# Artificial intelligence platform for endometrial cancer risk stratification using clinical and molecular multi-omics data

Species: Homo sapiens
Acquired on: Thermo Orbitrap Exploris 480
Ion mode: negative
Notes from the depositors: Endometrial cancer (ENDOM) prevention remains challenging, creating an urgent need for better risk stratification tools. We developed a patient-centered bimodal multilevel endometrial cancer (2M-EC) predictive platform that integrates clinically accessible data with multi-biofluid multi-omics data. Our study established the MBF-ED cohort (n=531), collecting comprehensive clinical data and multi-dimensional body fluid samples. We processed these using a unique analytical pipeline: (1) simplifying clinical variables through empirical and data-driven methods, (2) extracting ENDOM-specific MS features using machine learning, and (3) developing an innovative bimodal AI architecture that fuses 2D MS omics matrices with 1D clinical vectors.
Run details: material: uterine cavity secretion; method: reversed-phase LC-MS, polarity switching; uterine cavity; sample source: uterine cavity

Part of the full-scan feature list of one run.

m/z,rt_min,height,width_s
247.014,1.04,1.2e6,15
168.893,1.04,7.1e5,13
116.043,1.04,6.9e5,7
166.898,1.04,6.6e5,13
222.969,1.04,4.9e5,13
365.135,1.04,4.5e5,13
210.038,1.04,4.4e5,14
172.999,1.05,4.3e5,7
197.043,1.06,5.3e5,6
227.054,1.07,7.1e5,5
203.057,1.08,9.4e5,23
264.934,1.08,5.4e5,7
224.999,1.09,2.9e6,10
212.021,1.09,1.7e6,28
266.076,1.09,1.5e6,11
176.981,1.09,9.3e5,38
257.112,1.09,8.3e5,9
223.020,1.09,6.6e5,36
276.558,1.09,5.8e5,13
227.101,1.10,8.9e5,33
387.026,1.10,5.0e5,36
316.739,1.11,1.0e6,8
305.024,1.13,8.2e5,15
171.015,1.13,6.0e5,14
214.018,1.13,5.7e5,28
294.094,1.13,5.3e5,13
322.045,1.14,1.6e6,15
300.005,1.14,1.1e6,33
878.855,1.14,4.9e5,10
318.737,1.14,4.8e5,9
242.101,1.15,3.1e6,13
145.098,1.15,2.8e6,29
352.997,1.15,1.7e6,16
554.123,1.15,1.4e6,11
112.052,1.15,1.4e6,50
354.994,1.15,1.2e6,15
247.810,1.15,1.0e6,5
207.870,1.15,9.3e5,10
261.942,1.15,5.6e5,37
249.808,1.15,5.2e5,5
248.054,1.15,4.5e5,15
231.063,1.15,4.4e5,24
111.009,1.16,1.9e6,8
131.083,1.16,1.5e6,37
193.950,1.16,8.9e5,11
348.001,1.16,5.2e5,24
178.880,1.16,5.1e5,5
291.083,1.17,1.8e6,15
190.043,1.17,1.7e6,19
288.120,1.17,6.3e5,9
283.164,1.18,2.7e6,9
298.175,1.18,6.6e5,11
167.011,1.18,6.0e5,11
279.035,1.18,5.5e5,10
167.014,1.18,5.0e5,8
353.996,1.18,4.3e5,29
342.000,1.19,1.8e6,30
224.980,1.19,1.3e6,9
183.016,1.19,1.2e6,12
213.094,1.19,7.5e5,14
226.976,1.19,5.6e5,13
307.139,1.19,5.5e5,11
238.025,1.20,2.3e6,11
335.049,1.20,2.1e6,7
173.104,1.20,2.1e6,69
124.007,1.20,1.9e6,4
124.015,1.20,1.8e6,9
333.143,1.20,1.4e6,9
357.031,1.20,8.1e5,8
176.044,1.20,6.9e5,23
246.962,1.20,5.9e5,9
320.098,1.20,5.6e5,7
189.003,1.20,4.9e5,6
264.934,1.20,4.5e5,8
202.049,1.21,1.8e6,10
117.056,1.21,1.4e6,3
362.051,1.21,1.4e6,11
288.076,1.21,1.3e6,11
292.079,1.21,7.4e5,11
383.122,1.21,6.4e5,9
271.006,1.21,5.7e5,9
344.072,1.21,4.7e5,11
96.020,1.21,4.4e5,11
262.070,1.23,2.2e6,11
152.978,1.23,2.0e6,11
272.099,1.23,1.3e6,11
113.989,1.23,1.0e6,11
154.974,1.23,9.3e5,10
166.014,1.23,9.3e5,24
163.040,1.23,7.8e5,10
346.000,1.23,6.1e5,42
316.060,1.23,5.9e5,11
284.052,1.23,5.7e5,9
655.109,1.24,1.7e6,9
168.018,1.24,1.2e6,11
117.019,1.24,1.2e6,5
677.090,1.24,9.7e5,9
370.078,1.24,5.7e5,8
633.127,1.25,3.0e6,9
116.072,1.25,2.1e6,28
